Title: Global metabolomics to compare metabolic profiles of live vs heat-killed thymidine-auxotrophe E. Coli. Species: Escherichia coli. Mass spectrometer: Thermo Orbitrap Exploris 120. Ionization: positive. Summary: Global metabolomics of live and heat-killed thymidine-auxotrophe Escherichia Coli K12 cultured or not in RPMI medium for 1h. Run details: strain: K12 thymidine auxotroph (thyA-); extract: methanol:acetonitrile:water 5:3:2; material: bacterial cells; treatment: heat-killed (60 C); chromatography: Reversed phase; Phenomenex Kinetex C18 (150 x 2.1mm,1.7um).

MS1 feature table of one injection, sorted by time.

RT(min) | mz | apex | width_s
2.45 | 425.215 | 2.3e5 | 10
2.45 | 215.139 | 4.6e4 | 9
2.45 | 496.304 | 4.5e4 | 6
2.45 | 82.048 | 4.4e4 | 6
2.45 | 101.509 | 3.9e4 | 4
2.45 | 209.946 | 3.6e4 | 13
2.45 | 135.067 | 3.4e4 | 8
2.45 | 590.427 | 1.7e5 | 2
2.45 | 304.894 | 9.3e4 | 7
2.45 | 84.064 | 5.2e4 | 6
2.45 | 159.969 | 4.5e4 | 4
2.45 | 210.171 | 4.0e4 | 5
2.45 | 129.102 | 3.9e4 | 1
2.45 | 208.021 | 3.3e4 | 3
2.46 | 128.118 | 6.9e5 | 3
2.46 | 390.298 | 2.3e5 | 3
2.46 | 129.066 | 1.8e5 | 2
2.46 | 706.440 | 7.4e4 | 15
2.46 | 229.120 | 5.5e4 | 4
2.46 | 144.113 | 3.8e4 | 5
2.46 | 546.400 | 2.8e5 | 2
2.46 | 368.316 | 1.1e5 | 2
2.46 | 158.986 | 3.7e4 | 4
2.46 | 257.168 | 3.4e4 | 2
2.47 | 662.476 | 6.9e5 | 15
2.47 | 551.356 | 6.8e4 | 2
2.47 | 502.374 | 3.3e5 | 2
2.47 | 463.303 | 3.0e5 | 2
2.47 | 110.522 | 1.6e5 | 3
2.47 | 216.124 | 4.2e4 | 4
2.47 | 235.167 | 4.1e4 | 7
2.47 | 502.316 | 9.3e5 | 2
2.47 | 414.321 | 6.8e5 | 2
2.47 | 419.277 | 6.3e5 | 2
2.47 | 458.348 | 4.4e5 | 2
2.47 | 485.290 | 3.5e5 | 2
2.47 | 553.328 | 2.7e5 | 2
2.47 | 397.295 | 7.7e4 | 2
2.47 | 442.353 | 7.3e4 | 2
2.47 | 483.376 | 6.2e4 | 2
2.47 | 133.033 | 5.2e4 | 4
2.47 | 485.855 | 4.9e4 | 3
2.47 | 239.175 | 3.4e4 | 16
2.48 | 375.251 | 9.4e5 | 2
2.48 | 370.295 | 8.1e5 | 2
2.48 | 398.327 | 2.2e5 | 2
2.48 | 463.280 | 1.5e5 | 2
2.48 | 441.298 | 1.2e5 | 3
2.48 | 523.246 | 8.6e4 | 2
2.48 | 190.135 | 1.6e5 | 1
2.48 | 741.524 | 6.4e4 | 30
2.48 | 664.482 | 5.4e4 | 15
2.48 | 365.245 | 3.7e4 | 3
2.48 | 227.128 | 3.3e4 | 2
2.49 | 468.308 | 1.3e5 | 4
2.49 | 353.305 | 1.1e5 | 4
2.49 | 596.247 | 6.5e4 | 4
2.49 | 228.232 | 3.9e4 | 1
2.49 | 116.082 | 3.5e4 | 9
2.49 | 353.230 | 3.4e4 | 7
2.50 | 327.251 | 1.3e5 | 2
2.50 | 606.276 | 1.1e5 | 4
2.50 | 175.098 | 9.4e4 | 4
2.50 | 324.290 | 8.1e4 | 2
2.50 | 490.291 | 4.4e4 | 4
2.50 | 538.288 | 4.4e5 | 5
2.50 | 485.113 | 2.1e5 | 2
2.50 | 684.458 | 2.1e5 | 17
2.50 | 284.331 | 1.1e5 | 13
2.50 | 337.144 | 1.0e5 | 2
2.50 | 371.101 | 6.8e4 | 1
2.50 | 674.263 | 6.4e4 | 4
2.50 | 359.126 | 5.4e4 | 2
2.50 | 322.295 | 4.5e4 | 2
2.50 | 297.082 | 4.4e4 | 2
2.50 | 92.504 | 3.5e4 | 2
2.50 | 735.661 | 3.3e4 | 3
2.51 | 463.131 | 2.4e5 | 2
2.51 | 480.157 | 1.4e5 | 2
2.51 | 744.593 | 1.2e5 | 46
2.51 | 445.120 | 1.1e5 | 2
2.51 | 576.296 | 5.3e4 | 2
2.51 | 469.312 | 3.4e4 | 4
2.51 | 750.552 | 3.3e4 | 8
2.51 | 132.035 | 1.2e5 | 14
2.52 | 283.224 | 9.4e4 | 2
2.52 | 610.323 | 6.8e4 | 2
2.52 | 656.329 | 6.2e4 | 2
2.52 | 485.356 | 4.4e4 | 2
2.52 | 580.416 | 3.8e4 | 5
2.52 | 449.371 | 6.9e4 | 3
2.52 | 222.171 | 4.3e4 | 2
2.52 | 110.522 | 1.2e5 | 2
2.52 | 427.389 | 7.9e4 | 4
2.52 | 770.682 | 6.4e4 | 39
2.52 | 463.343 | 4.3e4 | 2
2.52 | 695.587 | 3.6e4 | 10
2.53 | 177.077 | 3.5e4 | 2
2.54 | 378.321 | 1.1e5 | 2
2.54 | 385.379 | 3.6e4 | 10
2.54 | 367.133 | 3.5e4 | 2
2.54 | 689.495 | 2.3e5 | 13
2.54 | 521.321 | 1.2e5 | 5
2.54 | 558.403 | 3.6e4 | 6
2.55 | 545.367 | 4.7e4 | 2
2.55 | 544.364 | 7.0e4 | 3
2.55 | 516.332 | 6.3e4 | 3
2.55 | 175.098 | 6.3e4 | 1
2.55 | 433.293 | 4.4e4 | 4
2.56 | 522.291 | 4.7e4 | 3
2.56 | 492.364 | 4.5e4 | 8
2.56 | 387.227 | 3.4e4 | 2
2.56 | 559.518 | 8.1e4 | 13
2.56 | 389.266 | 6.6e4 | 4
2.56 | 111.023 | 4.0e4 | 5
2.56 | 164.101 | 3.4e4 | 5
2.56 | 113.519 | 3.4e4 | 1
2.56 | 251.047 | 3.3e4 | 1
2.57 | 710.474 | 2.0e5 | 14
2.57 | 521.287 | 1.0e5 | 3
2.57 | 392.256 | 7.2e4 | 2
2.57 | 733.459 | 3.5e4 | 8
2.57 | 414.238 | 1.2e5 | 2
2.57 | 721.479 | 8.2e4 | 5
2.57 | 451.246 | 8.0e4 | 2
2.57 | 409.283 | 6.4e4 | 1
2.57 | 550.351 | 5.4e4 | 3
2.57 | 537.536 | 5.4e4 | 12
2.57 | 384.311 | 4.7e4 | 5
2.58 | 670.468 | 3.8e5 | 6
2.58 | 437.314 | 5.8e4 | 2
2.58 | 108.518 | 3.7e4 | 7
2.58 | 242.925 | 3.7e4 | 19
2.58 | 688.492 | 5.7e5 | 12
2.58 | 202.135 | 2.5e5 | 2
2.58 | 698.500 | 2.1e5 | 5
2.58 | 711.477 | 8.6e4 | 11
2.58 | 644.495 | 5.8e4 | 2
2.58 | 201.127 | 5.0e4 | 1
2.59 | 675.424 | 1.8e5 | 4
2.59 | 175.098 | 8.2e4 | 3
2.59 | 409.293 | 6.2e4 | 1
2.59 | 428.337 | 4.5e4 | 4
2.59 | 218.140 | 4.5e4 | 9
2.59 | 722.483 | 3.5e4 | 5
2.59 | 671.472 | 1.6e5 | 6
2.59 | 280.263 | 1.3e5 | 4
2.59 | 499.340 | 1.0e5 | 7
2.59 | 600.469 | 6.9e4 | 2
2.59 | 536.390 | 4.5e4 | 7
2.59 | 850.251 | 3.8e4 | 6
2.59 | 547.303 | 3.4e4 | 2
2.60 | 172.115 | 1.2e5 | 2
2.60 | 699.503 | 9.9e4 | 5
2.60 | 399.395 | 6.6e4 | 2
2.60 | 376.319 | 6.2e5 | 2
2.60 | 336.326 | 4.6e5 | 2
2.60 | 353.121 | 2.4e5 | 2
2.60 | 110.522 | 1.1e5 | 5
2.60 | 415.043 | 1.1e5 | 2
2.60 | 608.429 | 9.0e4 | 9
2.60 | 417.040 | 5.7e4 | 2
2.60 | 355.117 | 3.9e4 | 2
2.61 | 556.442 | 9.7e4 | 2
2.61 | 164.118 | 4.2e4 | 7
2.61 | 193.108 | 3.9e4 | 8
2.61 | 407.277 | 8.2e4 | 2
2.61 | 175.098 | 6.9e4 | 5
2.61 | 514.377 | 4.5e4 | 6
2.61 | 556.860 | 4.3e4 | 13
2.61 | 117.066 | 3.9e4 | 14
2.61 | 362.926 | 2.7e5 | 25
2.61 | 512.416 | 1.3e5 | 2
2.61 | 402.321 | 5.3e4 | 2
2.62 | 294.939 | 3.5e5 | 31
2.62 | 732.456 | 8.4e4 | 12
2.62 | 354.895 | 5.4e4 | 21
2.62 | 164.101 | 4.2e4 | 1
2.62 | 427.245 | 3.6e4 | 2
2.62 | 306.895 | 1.5e5 | 33
2.62 | 468.390 | 1.5e5 | 2
2.62 | 505.290 | 7.8e4 | 3
2.62 | 483.308 | 6.8e4 | 2
2.62 | 473.345 | 6.6e4 | 2
2.62 | 422.882 | 4.3e4 | 11
2.62 | 119.082 | 3.7e4 | 2
2.63 | 429.319 | 6.3e4 | 2
2.63 | 643.293 | 3.8e4 | 2
2.63 | 424.363 | 1.2e5 | 2
2.63 | 110.522 | 1.1e5 | 2
2.63 | 365.245 | 1.1e5 | 4
2.64 | 158.964 | 6.5e5 | 46
2.64 | 352.898 | 1.7e5 | 24
2.64 | 385.292 | 1.1e5 | 2
2.64 | 380.337 | 1.0e5 | 2
2.64 | 342.869 | 5.8e4 | 22
2.64 | 227.955 | 5.5e4 | 16
2.64 | 470.350 | 4.2e4 | 3
2.64 | 344.866 | 4.1e4 | 25
2.64 | 280.097 | 3.9e4 | 21
